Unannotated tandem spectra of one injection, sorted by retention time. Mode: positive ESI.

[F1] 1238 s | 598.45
598.4528 358
581.4458 93
580.4421 243
536.4158 52
492.3894 72
448.3630 81
426.2697 43
404.3370 89
360.3108 87
316.2845 58
285.1116 51
243.1014 40
241.1436 42
239.1276 58
228.2039 177
227.2006 999
197.1173 57
197.0964 42
195.0806 46
179.1066 49
177.1123 64
175.0756 109
173.0598 245
169.1011 62
167.0703 77
151.1118 41
149.0597 40
133.0861 264

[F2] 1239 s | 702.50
702.5001 220
288.2896 63
285.1115 74
243.1012 57
241.1439 66
239.1281 90
228.2040 156
227.2007 999
219.1013 52
217.0860 55
215.1069 50
213.0913 50
211.1484 45
197.1175 69
197.0966 58
195.0809 65
185.0964 56
179.1068 70
177.1125 88
175.0757 153
173.0599 354
169.1012 92
167.0705 120
153.0912 49
151.1119 53
151.0756 52
149.0599 66
149.0235 61

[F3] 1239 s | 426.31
228.2042 23
227.2005 151
172.1413 124
171.1380 999
167.0340 27
150.0267 44
149.0234 290
133.0860 65
113.0601 34
105.0339 33
103.0758 28
89.0603 112

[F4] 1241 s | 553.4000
537.4195 30
536.4156 97
448.3634 29
404.3356 25
360.3103 39
316.2845 39
285.1121 25
239.1269 21
228.2039 153
227.2005 999
197.1175 34
179.1066 24
177.1125 26
175.0755 51
173.0596 83
169.1012 26
167.0704 30
151.1117 27
133.0860 125

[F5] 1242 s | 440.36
431.3551 28
430.3524 84
426.2704 40
405.3406 33
404.3377 80
387.3295 25
386.3259 83
361.3136 28
360.3109 104
348.2739 25
342.3008 46
316.2841 101
304.2486 35
275.1077 23
272.2587 34
254.2480 27
229.2055 25
228.2040 209
227.2005 999
177.1122 63
171.1384 24
149.0235 146
134.0892 24
133.0861 360
127.1121 22
117.0913 26
113.0601 75
105.0338 35

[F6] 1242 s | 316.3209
316.3208 999
299.0626 21
298.3101 54
225.0428 20
214.9306 16
211.1479 15
135.1171 15
133.1013 13
123.1171 17
121.1013 17
121.0650 24
113.0599 13
109.1015 29
106.0867 366
105.0340 16
102.0916 14
97.1018 21
95.0861 40
89.0604 22
88.0763 169
85.1018 67
83.0862 34
81.0705 31
71.0863 98
70.0659 46
69.0706 30
67.0550 17
57.0708 107

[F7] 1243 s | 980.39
717.3337 194
685.1781 162
683.1839 156
657.1866 191
655.1855 244
603.2562 507
576.2661 369
575.2616 999
557.2499 390
541.2565 140
478.2080 228
460.2193 155
403.1970 564
402.2145 170
387.2014 134
385.1867 314
347.1127 156
321.1338 121
306.1445 386
285.1111 123
270.1235 400
250.1548 112
241.1423 130
239.1246 155
227.2007 121
225.1021 282
221.1290 272
219.1006 133

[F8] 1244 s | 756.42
740.5513 29
369.1685 38
295.1693 30
285.1111 26
239.1283 32
239.1063 40
219.1008 23
217.0858 25
213.0911 36
197.1173 27
197.0963 28
195.0807 38
185.0958 37
179.1065 34
177.1123 45
175.0755 76
173.0597 175
169.1010 47
167.0703 52
153.0909 32
151.1116 27
151.0755 30
149.0598 37
133.0860 228
121.1014 24
114.0632 64
113.0601 999
105.0339 315

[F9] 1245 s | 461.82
448.3626 420
430.3522 370
404.3371 703
386.3260 285
361.3142 210
361.0258 199
360.3106 864
360.0277 340
359.0280 999
348.2736 189
342.2993 213
332.2785 305
318.2628 227
316.2838 773
315.1583 169
304.2478 219
298.2739 188
272.2582 241
269.1528 183
254.2474 190
227.2003 370
173.0592 162
169.0261 378
167.0555 251
133.0860 872
125.0000 886
113.0600 339
105.0339 368

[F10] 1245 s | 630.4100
285.1112 46
243.1012 33
241.1434 48
241.0865 28
239.1277 55
219.1013 30
217.0856 34
213.0915 34
200.1730 34
199.1693 241
197.1174 57
197.0964 42
195.0806 48
185.1535 25
185.0962 35
179.1066 49
177.1127 63
175.0756 92
173.0598 247
172.1414 136
171.1380 999
169.1012 61
167.0704 63
151.1118 45
151.0755 32
149.0597 38
149.0235 62
133.0861 245

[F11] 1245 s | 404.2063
197.0600 31
149.0235 81
147.0653 57
129.0549 85
127.1120 43
122.0684 46
121.0651 532
119.0495 33
111.0445 59
109.1016 29
106.0737 87
105.0703 999
105.0341 49
93.0705 74
89.0604 25
85.0291 37
83.0498 47
81.0341 23
71.0863 24
69.0343 158
57.0708 25
57.0344 28

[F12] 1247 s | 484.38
229.2061 21
228.2038 219
227.2005 999
133.0860 112
113.0600 41

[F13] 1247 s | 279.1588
230.8682 32
197.0107 30
180.0024 62
179.0000 999
177.0049 46
161.9918 26
160.9894 500
158.9942 27
150.0266 75
149.0233 835
148.9910 21
136.9532 436
131.9871 21
118.9428 518
116.9636 25
116.9476 28
113.0600 34
105.0339 28
95.0860 23
90.9482 67
89.9404 24
81.0704 21
72.9378 31
71.0863 22
57.0707 123

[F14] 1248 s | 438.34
430.3521 34
404.3372 58
386.3259 36
360.3109 65
316.2843 52
275.1066 59
272.2585 20
228.2039 169
227.2006 999
199.1696 26
177.1120 35
149.0235 122
133.0861 223
127.1120 36
113.0602 68
105.0339 31

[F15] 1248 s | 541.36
437.1917 36
285.1117 24
241.1430 44
239.1276 28
227.2003 79
200.1726 107
199.1692 894
197.1171 42
197.0963 21
195.0801 20
185.1535 70
179.1064 27
177.1124 39
175.0754 60
173.0596 109
172.1414 109
171.1379 999
169.1012 34
167.0703 29
167.0340 21
151.1115 20
150.1123 26
149.0234 122
133.0860 224
117.0913 30
114.0634 24
113.0601 357

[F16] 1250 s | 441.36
431.3564 77
430.3522 249
426.2699 118
405.3394 76
404.3372 315
386.3258 217
382.2419 72
361.3141 100
360.3107 369
348.2738 101
342.2997 159
318.2628 103
317.2885 92
316.2843 354
304.2477 132
298.2742 133
272.2581 118
254.2474 131
229.2062 97
228.2040 557
227.2005 447
177.1121 194
171.1378 81
149.0234 316
134.0895 102
133.0860 999
113.0601 192
105.0339 100

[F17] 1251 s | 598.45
598.4528 504
581.4453 145
580.4423 382
536.4161 91
492.3896 89
448.3632 125
426.2696 74
404.3371 124
386.3260 49
360.3107 128
316.2847 81
285.1115 53
241.1435 51
239.1276 63
228.2040 185
227.2005 999
213.0911 47
197.1172 61
197.0963 50
195.0806 49
185.0962 51
179.1068 55
177.1122 74
175.0755 166
173.0598 263
169.1011 72
167.0703 76
133.0861 317

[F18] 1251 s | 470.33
227.2005 54
172.1413 117
171.1380 999
133.0860 71
113.0601 41
105.0340 22
89.0603 174

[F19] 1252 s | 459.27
397.2342 43
332.2791 43
319.1146 50
315.1590 41
275.0889 29
269.1538 39
257.0793 45
231.0624 51
227.2005 175
213.0521 86
187.0367 29
177.1128 58
175.0755 40
173.0596 49
169.0261 470
134.0894 29
133.0861 487
129.0434 34
126.0037 32
125.0001 999
119.0856 38
117.0914 29
114.0634 35
113.0601 232
107.0302 29
105.0339 113
103.0758 30
98.9846 89

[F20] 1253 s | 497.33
492.3892 74
474.3776 46
448.3632 44
430.3520 27
404.3370 42
362.2896 33
360.3109 83
348.2740 41
318.2633 34
317.2887 34
316.2842 134
304.2482 37
272.2581 91
254.2476 68
227.2004 70
200.1725 64
199.1693 668
197.1177 27
185.1533 50
173.0739 28
173.0587 59
172.1414 126
171.1380 999
149.0235 38
133.0860 158
115.0870 40
113.0601 167
105.0339 121

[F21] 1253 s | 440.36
438.1957 25
430.3520 26
404.3367 44
386.3274 27
360.3099 56
332.2780 28
316.2848 48
275.1062 23
272.2595 25
229.2063 24
228.2040 210
227.2005 999
177.1124 45
171.1380 20
149.0236 115
133.0861 286
117.0912 20
113.0601 88
105.0339 23

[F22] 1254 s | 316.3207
316.3208 999
299.3146 13
299.0627 15
298.3103 51
250.0073 14
225.0427 16
214.9304 15
211.1482 16
196.9203 17
123.1169 19
121.1015 17
109.1015 24
106.0867 395
105.0337 12
102.0918 12
97.1016 27
95.0861 34
91.0549 13
89.0603 18
88.0763 181
85.1018 63
83.0861 29
81.0706 30
71.0863 85
70.0659 50
69.0706 31
67.0549 13
57.0707 109

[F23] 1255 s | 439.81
430.3538 23
404.3362 45
386.3271 24
360.3113 58
332.2776 23
316.2842 52
304.2470 20
272.2576 25
254.2477 22
228.2039 203
227.2005 999
177.1122 47
149.0234 91
133.0860 239
113.0601 37
105.0338 22

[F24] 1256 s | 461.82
448.3634 256
430.3509 129
404.3368 253
386.3248 116
362.2877 92
361.3145 87
361.0258 173
360.3103 392
360.0283 352
359.0280 999
348.2740 146
332.2791 249
318.2627 114
317.2863 104
316.2839 462
304.2480 176
288.2531 87
272.2579 270
254.2477 163
227.2005 202
225.0424 98
169.0260 251
167.0555 236
149.0446 150
133.0860 524
125.0000 589
113.0600 205
105.0338 174

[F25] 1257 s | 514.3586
172.1413 107
171.1380 999
133.0861 50
113.0601 46
105.0339 31
89.0603 154
59.0500 22
57.0707 29

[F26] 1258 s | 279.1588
230.8684 30
197.0106 31
180.0026 65
179.0001 999
177.0050 45
161.9920 27
160.9895 475
158.9943 21
150.0267 80
149.0233 836
148.9899 21
136.9532 428
131.9871 21
118.9429 490
116.9637 24
116.9476 23
113.0601 32
95.0861 22
90.9482 64
89.9404 22
72.9378 30
71.0863 20
57.0707 127

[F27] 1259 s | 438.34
360.3105 25
332.2789 25
316.2837 27
228.2038 162
227.2004 999
177.1121 27
149.0233 71
133.0860 158
127.1120 25
113.0600 38

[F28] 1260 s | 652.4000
413.2661 141
285.1119 243
257.0777 196
243.1011 176
241.1432 235
241.0862 151
239.1274 263
219.1013 174
217.0860 187
215.1066 160
213.0907 156
213.0525 201
211.1484 154
197.1171 269
197.0962 199
195.0805 191
185.0962 155
179.1067 237
177.1122 311
175.0755 526
173.0598 999
169.1010 313
169.0261 694
167.0703 266
151.1117 178
151.0754 160
149.0598 199
149.0234 192

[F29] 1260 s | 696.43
285.1117 223
243.1012 171
241.1437 233
241.0863 130
239.1277 256
239.1059 136
219.1011 194
217.0858 187
215.1069 144
213.0913 171
211.1485 138
197.1172 228
197.0963 189
195.0805 236
185.0962 175
179.1067 226
177.1123 283
175.0756 513
173.0598 999
169.1010 316
169.0261 469
167.0703 290
157.0862 256
153.0910 135
151.1117 179
151.0755 179
149.0598 173
149.0235 389

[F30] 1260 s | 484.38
360.3121 21
316.2839 25
229.2067 22
228.2039 214
227.2005 999
177.1119 23
171.1377 24
133.0860 113
113.0601 37

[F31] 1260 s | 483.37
316.2847 26
228.2039 187
227.2005 999
133.0861 102
113.0601 29

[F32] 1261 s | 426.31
228.2040 29
227.2004 170
172.1413 121
171.1379 999
150.0267 29
149.0233 192
133.0860 57
103.0758 33
89.0603 101

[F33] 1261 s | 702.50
702.4996 229
288.2893 82
285.1112 66
243.1010 44
241.1434 50
241.0862 42
239.1274 81
228.2039 156
227.2005 999
219.1010 49
217.0857 52
215.1070 45
213.0911 45
197.1171 57
197.0961 54
195.0805 60
185.0962 52
179.1066 65
177.1122 78
175.0755 132
173.0598 350
169.1009 84
167.0703 98
153.0910 47
151.1118 49
151.0754 44
149.0597 56
149.0234 62

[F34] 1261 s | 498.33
227.2004 23
200.1726 30
199.1692 208
172.1413 127
171.1379 999
133.0860 66
113.0601 118
105.0339 28

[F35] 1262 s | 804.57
802.5886 77
785.5821 35
784.5798 50
608.4735 39
564.4473 35
414.2694 125
413.2662 350
301.1422 112
285.1100 48
243.1008 40
241.1435 51
239.1277 66
228.2039 159
227.2005 999
219.1014 58
217.0858 54
215.1072 35
213.0916 42
197.1174 49
197.0964 48
195.0807 51
185.0964 39
179.1066 59
177.1124 74
175.0756 143
173.0598 248
169.1010 66
167.0704 88

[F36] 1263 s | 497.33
199.1693 128
172.1413 119
171.1380 999
133.0861 45
113.0601 30
105.0340 21

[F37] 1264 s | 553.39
537.4193 39
536.4157 145
492.3891 32
448.3625 35
404.3370 40
382.2428 23
360.3107 66
316.2843 57
285.1113 24
272.2580 21
266.9590 25
254.2476 24
228.2040 159
227.2005 999
197.1175 23
179.1066 21
177.1124 32
175.0755 50
173.0596 103
169.1011 25
167.0704 24
133.0861 133
117.0913 23

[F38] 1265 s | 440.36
404.3367 41
360.3112 50
348.2758 28
332.2793 31
317.2882 21
316.2845 70
304.2474 22
272.2581 30
254.2482 23
229.2073 22
228.2039 209
227.2004 999
177.1121 45
171.1374 24
149.0232 99
133.0860 240
113.0601 47
105.0338 21

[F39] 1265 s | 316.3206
316.3208 999
299.0606 15
298.3102 52
250.0066 45
231.9961 21
225.0431 20
211.1487 15
196.9204 15
163.9331 28
135.1167 18
123.1171 13
121.0654 15
111.0447 16
109.1016 24
106.0867 429
102.0918 14
101.0602 14
97.1016 19
95.0861 30
89.0603 22
88.0763 185
85.1018 57
83.0861 25
81.0705 28
71.0863 95
70.0659 48
69.0706 26
57.0708 98

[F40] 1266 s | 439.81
404.3369 36
360.3107 59
348.2742 24
332.2784 26
316.2844 76
304.2473 22
272.2581 41
254.2478 22
228.2039 187
227.2005 999
177.1121 40
171.1381 21
149.0234 64
133.0860 194
113.0600 38

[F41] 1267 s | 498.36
227.2004 23
200.1728 27
199.1693 207
172.1413 126
171.1380 999
133.0861 70
113.0601 119
105.0339 28

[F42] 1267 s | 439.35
437.1892 35
430.3529 26
404.3375 43
360.3105 73
348.2746 29
318.2637 28
317.2853 20
316.2841 99
304.2473 24
272.2581 61
254.2474 23
228.2041 175
227.2005 999
177.1122 36
149.0233 75
133.0861 178
113.0602 37

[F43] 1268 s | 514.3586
172.1413 112
171.1380 999
133.0862 40
113.0600 24
89.0603 125
57.0707 24

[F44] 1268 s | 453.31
448.3630 46
430.3533 26
404.3364 27
360.3100 48
348.2746 22
316.2840 85
304.2468 25
272.2577 62
254.2475 31
227.2003 37
199.1692 107
172.1412 127
171.1378 999
133.0859 60
127.1119 20

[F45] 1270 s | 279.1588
230.8683 33
197.0108 26
180.0025 61
179.0001 983
177.0050 43
161.9920 29
160.9895 544
158.9942 26
150.0266 95
149.0233 999
136.9532 443
134.9580 22
131.9872 21
118.9429 477
116.9637 25
116.9476 26
113.0600 33
109.0320 21
95.0861 23
90.9483 66
81.0705 22
81.0009 21
72.9378 29
71.0863 24
57.0707 158

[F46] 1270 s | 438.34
430.3529 25
404.3380 31
360.3109 77
348.2747 30
318.2619 23
316.2843 97
304.2476 28
272.2578 55
254.2474 29
228.2038 179
227.2005 999
177.1118 25
149.0233 58
133.0860 141
113.0600 28

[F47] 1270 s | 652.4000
581.2413 144
301.1046 148
285.1113 239
257.0782 234
243.1008 157
241.1434 283
239.1276 310
219.1012 211
217.0855 159
215.1069 145
213.0911 167
213.0525 240
211.1482 136
197.1173 291
197.0964 207
195.0806 231
185.0963 186
179.1065 246
177.1125 335
175.0756 550
173.0598 999
169.1010 331
169.0261 898
167.0704 302
151.1117 194
151.0755 178
149.0598 192
149.0234 238

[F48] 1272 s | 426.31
227.2005 107
172.1413 125
171.1380 999
149.0234 131
133.0861 47
103.0758 28
89.0603 122
71.0863 34

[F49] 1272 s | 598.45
598.4525 486
581.4456 133
580.4420 344
536.4161 76
492.3892 88
449.3652 37
448.3629 111
426.2695 64
404.3369 111
386.3262 42
360.3106 125
316.2846 82
285.1115 37
254.2477 44
239.1279 40
228.2039 171
227.2005 999
213.0910 38
197.1175 37
195.0807 38
179.1066 38
177.1126 52
175.0755 85
173.0598 186
169.1010 55
167.0704 59
149.0597 37
133.0861 216

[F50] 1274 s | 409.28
405.3383 24
404.3364 92
386.3257 40
362.2878 26
361.3133 24
360.3105 111
348.2739 43
334.2581 21
318.2625 37
317.2875 33
316.2842 158
304.2478 44
298.2730 20
272.2582 101
254.2476 65
227.2006 37
199.1693 137
172.1413 64
171.1379 519
167.0341 92
150.0267 112
149.0234 999
133.0861 50
89.0603 198

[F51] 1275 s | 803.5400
785.5816 25
784.5784 51
696.5256 24
652.4987 34
608.4730 41
564.4481 31
414.2699 103
413.2664 390
301.1418 109
285.1108 36
243.1010 23
241.1427 34
239.1278 40
228.2039 109
227.2006 999
219.1010 37
217.0856 31
213.0914 24
197.1175 24
197.0965 28
195.0807 35
185.0964 25
179.1065 30
177.1126 35
175.0756 91
173.0599 144
169.1011 42
167.0704 54

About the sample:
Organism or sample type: Theonella swinhoei
Acquired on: Q Exactive
Preparation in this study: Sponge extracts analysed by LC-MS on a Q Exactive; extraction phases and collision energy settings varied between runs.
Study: Theonella swinhoei (white chemotype)
Repository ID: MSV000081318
